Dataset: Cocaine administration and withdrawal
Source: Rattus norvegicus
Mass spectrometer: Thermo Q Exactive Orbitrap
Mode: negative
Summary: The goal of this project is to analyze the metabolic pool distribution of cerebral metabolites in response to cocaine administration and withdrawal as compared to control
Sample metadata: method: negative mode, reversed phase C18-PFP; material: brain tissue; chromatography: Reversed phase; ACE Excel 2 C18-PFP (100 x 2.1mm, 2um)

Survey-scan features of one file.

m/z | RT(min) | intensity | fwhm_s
881.7 | 3.73 | 6.9e4 | 2
257.2 | 3.74 | 4.8e4 | 2
830.9 | 3.79 | 4.4e4 | 3
869.5 | 3.81 | 8.7e4 | 3
615.0 | 3.82 | 5.7e4 | 2
457.3 | 3.83 | 6.9e4 | 2
665.7 | 3.84 | 7.1e4 | 3
887.9 | 3.84 | 3.8e4 | 2
749.1 | 3.88 | 5.0e4 | 2
795.9 | 3.91 | 1.0e5 | 3
596.9 | 3.92 | 8.3e4 | 3
796.5 | 3.92 | 5.4e4 | 3
647.7 | 3.92 | 8.5e4 | 2
863.8 | 3.93 | 6.4e4 | 2
680.2 | 3.96 | 4.3e4 | 2
670.3 | 3.98 | 4.4e4 | 2
158.1 | 4.06 | 2.5e6 | 2
157.3 | 4.07 | 5.1e5 | 2
156.3 | 4.07 | 7.4e4 | 2
355.2 | 4.07 | 5.8e4 | 2
487.3 | 4.11 | 8.7e5 | 2
243.2 | 4.11 | 2.7e5 | 2
509.3 | 4.11 | 1.2e5 | 2
975.4 | 4.11 | 1.0e5 | 2
997.5 | 4.11 | 6.4e4 | 2
444.3 | 4.13 | 5.0e4 | 2
283.2 | 4.13 | 2.0e5 | 2
594.3 | 4.13 | 4.0e4 | 2
444.3 | 4.17 | 1.2e5 | 2
446.3 | 4.22 | 5.9e4 | 2
414.3 | 4.25 | 3.9e4 | 4
804.1 | 4.27 | 6.2e4 | 2
549.4 | 4.31 | 4.0e4 | 2
285.3 | 4.40 | 4.5e5 | 2
142.2 | 4.40 | 5.3e4 | 2
307.2 | 4.40 | 4.1e4 | 2
309.2 | 4.46 | 8.6e4 | 2
444.3 | 4.46 | 7.7e4 | 2
471.3 | 4.46 | 6.7e4 | 2
471.3 | 4.52 | 9.8e4 | 2
